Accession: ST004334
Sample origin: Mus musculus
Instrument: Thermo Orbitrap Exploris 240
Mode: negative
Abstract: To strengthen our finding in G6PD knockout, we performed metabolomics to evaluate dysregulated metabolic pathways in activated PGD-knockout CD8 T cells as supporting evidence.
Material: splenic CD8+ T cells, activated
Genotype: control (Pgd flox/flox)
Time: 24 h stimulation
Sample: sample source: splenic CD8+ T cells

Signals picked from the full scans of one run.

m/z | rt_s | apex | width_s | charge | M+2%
119.017 | 70 | 6.7e5 | 12 | - | -
116.934 | 70 | 3.2e5 | 22 | - | -
116.929 | 71 | 6.5e5 | 37 | - | -
89.024 | 71 | 3.9e5 | 14 | - | -
208.935 | 73 | 3.4e5 | 15 | - | -
195.906 | 74 | 2.6e5 | 12 | - | -
114.936 | 81 | 6.2e5 | 14 | - | -
196.903 | 81 | 6.5e4 | 48 | - | -
195.906 | 82 | 2.6e5 | 13 | - | -
89.024 | 84 | 3.5e5 | 15 | - | -
123.902 | 87 | 2.8e5 | 15 | - | -
154.948 | 89 | 1.9e5 | 10 | - | -
236.953 | 89 | 1.8e5 | 13 | - | -
194.940 | 92 | 1.2e5 | 10 | - | -
114.937 | 94 | 5.2e5 | 7 | - | -
195.906 | 95 | 2.4e5 | 8 | - | -
236.953 | 95 | 1.8e5 | 8 | - | -
194.940 | 97 | 1.2e5 | 7 | - | -
123.902 | 99 | 2.7e5 | 7 | - | -
121.030 | 107 | 3.3e5 | 14 | - | -
286.135 | 107 | 1.2e5 | 8 | 2 | -
170.833 | 107 | 8.4e4 | 43 | - | -
123.902 | 108 | 3.7e5 | 13 | - | -
569.244 | 108 | 2.4e5 | 6 | 1 | -
154.948 | 108 | 2.1e5 | 17 | - | -
147.947 | 108 | 2.0e5 | 30 | - | -
236.953 | 108 | 1.9e5 | 11 | - | -
258.122 | 108 | 1.6e5 | 8 | 2 | -
605.315 | 108 | 1.2e5 | 5 | - | -
236.109 | 108 | 8.0e4 | 9 | - | -
279.127 | 108 | 7.2e4 | 13 | 2 | -
288.141 | 108 | 7.0e4 | 9 | 2 | -
281.133 | 108 | 6.6e4 | 8 | - | -
168.836 | 108 | 5.7e4 | 40 | - | -
94.982 | 108 | 5.4e4 | 6 | - | -
172.830 | 108 | 4.4e4 | 26 | - | -
265.112 | 108 | 3.7e4 | 12 | - | -
489.277 | 109 | 5.3e5 | 8 | 1 | 5
266.120 | 109 | 4.7e5 | 7 | 2 | -
547.262 | 109 | 3.9e5 | 6 | 1 | -
258.104 | 109 | 1.4e5 | 9 | 2 | -
433.140 | 109 | 1.2e5 | 9 | 1 | -
222.093 | 109 | 9.1e4 | 9 | 2 | -
592.320 | 109 | 5.8e4 | 5 | - | -
282.057 | 109 | 5.8e4 | 8 | - | -
274.631 | 109 | 4.5e4 | 8 | - | -
267.118 | 109 | 3.9e4 | 8 | - | -
519.230 | 109 | 3.9e4 | 7 | - | -
260.110 | 110 | 1.0e5 | 8 | 2 | -
221.085 | 110 | 7.5e4 | 7 | - | -
340.966 | 110 | 7.1e4 | 9 | - | -
281.627 | 110 | 5.9e4 | 12 | - | -
171.832 | 110 | 3.5e4 | 23 | - | -
421.226 | 112 | 3.2e5 | 9 | 1 | -
207.070 | 112 | 6.3e4 | 6 | - | -
230.090 | 112 | 4.2e4 | 12 | - | -
473.283 | 113 | 7.6e5 | 7 | 1 | 4
534.303 | 113 | 4.7e5 | 9 | 1 | -
465.304 | 113 | 3.6e5 | 9 | 1 | -
215.038 | 113 | 1.6e5 | 11 | 1 | -
344.978 | 113 | 1.1e5 | 7 | - | -
280.117 | 113 | 1.1e5 | 12 | - | -
506.271 | 113 | 8.9e4 | 9 | 1 | -
169.834 | 113 | 8.0e4 | 25 | - | -
167.837 | 113 | 7.0e4 | 23 | - | -
513.165 | 113 | 5.9e4 | 13 | 1 | -
321.211 | 113 | 5.5e4 | 10 | - | -
216.075 | 113 | 5.1e4 | 7 | - | -
245.096 | 113 | 4.8e4 | 5 | - | -
367.230 | 113 | 4.0e4 | 9 | - | -
569.265 | 113 | 3.8e4 | 8 | - | -
294.983 | 114 | 2.9e5 | 9 | 1 | -
456.274 | 114 | 2.8e5 | 7 | 1 | -
309.175 | 114 | 2.0e5 | 8 | 1 | -
98.949 | 114 | 1.5e5 | 11 | - | -
312.973 | 114 | 1.4e5 | 7 | - | -
311.155 | 114 | 1.1e5 | 7 | 1 | -
325.170 | 114 | 8.6e4 | 7 | 1 | -
227.692 | 114 | 8.5e4 | 6 | - | -
279.164 | 114 | 8.0e4 | 9 | - | -
248.990 | 114 | 8.0e4 | 12 | - | -
268.983 | 114 | 7.6e4 | 10 | - | -
362.968 | 114 | 6.9e4 | 9 | - | -
283.075 | 114 | 6.5e4 | 7 | - | -
229.083 | 114 | 5.0e4 | 7 | - | -
83.025 | 114 | 4.9e4 | 32 | - | -
500.300 | 114 | 4.6e4 | 10 | 1 | -
381.231 | 114 | 4.2e4 | 11 | - | -
77.793 | 114 | 4.0e4 | 3 | - | -
349.110 | 114 | 4.0e4 | 7 | - | -
325.167 | 114 | 3.8e4 | 5 | - | -
100.946 | 114 | 3.7e4 | 11 | - | -
493.320 | 114 | 3.7e4 | 10 | - | -
201.023 | 115 | 4.5e5 | 11 | 1 | 4
465.289 | 115 | 3.6e5 | 7 | 1 | -
73.030 | 115 | 3.4e5 | 21 | - | -
250.145 | 115 | 1.7e5 | 8 | 1 | -
353.199 | 115 | 1.2e5 | 10 | 1 | -
180.878 | 115 | 1.1e5 | 3 | - | -
262.976 | 115 | 9.1e4 | 8 | - | -
218.986 | 115 | 8.9e4 | 8 | - | -
353.214 | 115 | 8.4e4 | 8 | - | -
259.118 | 115 | 8.0e4 | 12 | - | -
334.978 | 115 | 7.7e4 | 7 | - | -
337.206 | 115 | 6.9e4 | 9 | - | -
199.007 | 115 | 6.2e4 | 12 | - | -
498.285 | 115 | 4.4e4 | 7 | - | -
164.902 | 115 | 3.8e4 | 14 | - | -
423.181 | 115 | 3.8e4 | 10 | - | -
495.336 | 115 | 3.7e4 | 7 | - | -
557.201 | 116 | 6.0e5 | 5 | 1 | 6
281.125 | 116 | 3.0e5 | 12 | - | -
278.097 | 116 | 2.0e5 | 5 | 2 | -
249.150 | 116 | 1.8e5 | 7 | 1 | 13
183.013 | 116 | 1.7e5 | 7 | - | -
467.304 | 116 | 1.4e5 | 9 | 1 | -
229.054 | 116 | 1.3e5 | 9 | - | -
351.126 | 116 | 1.3e5 | 9 | 1 | -
307.146 | 116 | 1.0e5 | 7 | 1 | -
290.083 | 116 | 9.6e4 | 5 | - | -
168.989 | 116 | 8.7e4 | 8 | - | -
200.986 | 116 | 8.6e4 | 12 | - | -
179.919 | 116 | 7.0e4 | 21 | - | -
215.067 | 116 | 6.9e4 | 5 | - | -
499.149 | 116 | 6.3e4 | 12 | 1 | -
397.226 | 116 | 6.3e4 | 7 | - | -
395.150 | 116 | 6.2e4 | 11 | - | -
77.793 | 116 | 6.0e4 | 5 | - | -
585.196 | 116 | 5.5e4 | 5 | - | -
437.257 | 116 | 5.4e4 | 7 | - | -
409.166 | 116 | 5.3e4 | 11 | - | -
217.018 | 116 | 5.1e4 | 19 | - | -
351.160 | 116 | 4.6e4 | 7 | - | -
81.297 | 116 | 4.5e4 | 8 | - | -
337.055 | 116 | 4.4e4 | 8 | - | -
623.345 | 116 | 3.8e4 | 5 | - | -
637.360 | 116 | 3.6e4 | 6 | - | -
315.137 | 117 | 3.6e5 | 6 | 1 | -
203.002 | 117 | 3.0e5 | 15 | 1 | -
323.169 | 117 | 2.6e5 | 8 | 1 | -
353.048 | 117 | 2.3e5 | 16 | 1 | -
337.185 | 117 | 2.2e5 | 7 | 1 | 39
226.018 | 117 | 1.9e5 | 12 | - | -
135.945 | 117 | 1.4e5 | 8 | - | -
277.145 | 117 | 1.2e5 | 6 | 1 | -
105.920 | 117 | 8.4e4 | 11 | - | -
212.979 | 117 | 6.6e4 | 9 | - | -
137.941 | 117 | 5.5e4 | 5 | - | -
266.101 | 117 | 4.2e4 | 7 | - | -
434.308 | 118 | 3.8e5 | 7 | 1 | -
309.154 | 118 | 2.7e5 | 7 | 1 | -
283.111 | 118 | 2.5e5 | 7 | 1 | -
283.138 | 118 | 1.7e5 | 8 | 1 | -
162.982 | 118 | 6.2e4 | 9 | - | -
406.276 | 118 | 4.7e4 | 6 | - | -
397.204 | 118 | 4.6e4 | 6 | - | -
118.993 | 118 | 4.4e4 | 9 | - | -
339.163 | 118 | 3.9e4 | 7 | - | -
471.118 | 118 | 3.5e4 | 10 | - | -
178.881 | 119 | 3.4e5 | 16 | - | -
180.879 | 119 | 1.5e5 | 12 | - | -
270.026 | 119 | 1.1e5 | 9 | - | -
181.054 | 119 | 9.3e4 | 7 | - | -
295.137 | 119 | 8.2e4 | 8 | - | -
485.134 | 119 | 8.2e4 | 13 | 1 | -
267.109 | 119 | 8.0e4 | 7 | - | -
230.013 | 119 | 7.9e4 | 12 | - | -
162.903 | 119 | 7.9e4 | 18 | - | -
399.220 | 119 | 7.6e4 | 7 | - | -
248.080 | 119 | 4.9e4 | 6 | - | -
321.175 | 119 | 3.9e4 | 5 | - | -
307.159 | 119 | 3.9e4 | 7 | - | -
325.150 | 119 | 3.8e4 | 8 | - | -
212.002 | 120 | 1.9e5 | 10 | - | -
209.082 | 120 | 6.9e4 | 8 | - | -
211.134 | 120 | 6.5e4 | 11 | - | -
341.178 | 120 | 6.0e4 | 8 | - | -
213.964 | 120 | 6.0e4 | 11 | - | -
355.194 | 120 | 4.5e4 | 7 | - | -
269.812 | 120 | 3.9e4 | 16 | - | -
310.016 | 120 | 3.7e4 | 7 | - | -
297.244 | 121 | 3.2e5 | 6 | 1 | -
277.018 | 121 | 2.7e5 | 7 | 1 | -
223.134 | 121 | 1.4e5 | 7 | - | -
287.106 | 121 | 8.0e4 | 6 | - | -
327.164 | 121 | 5.6e4 | 10 | - | -
236.096 | 121 | 5.5e4 | 7 | - | -
179.071 | 121 | 4.9e4 | 7 | - | -
209.155 | 121 | 4.4e4 | 12 | - | -
283.228 | 121 | 4.3e4 | 5 | - | -
242.013 | 123 | 4.0e5 | 12 | 1 | -
269.213 | 123 | 2.6e5 | 6 | 1 | -
239.997 | 123 | 2.1e5 | 8 | - | -
129.056 | 124 | 5.5e5 | 9 | 1 | -
253.145 | 124 | 2.9e5 | 9 | 1 | -
116.907 | 124 | 2.0e5 | 7 | - | -
118.904 | 124 | 1.8e5 | 7 | - | -
188.905 | 124 | 1.0e5 | 15 | - | -
156.067 | 124 | 7.3e4 | 7 | - | -
160.897 | 124 | 5.8e4 | 7 | - | -
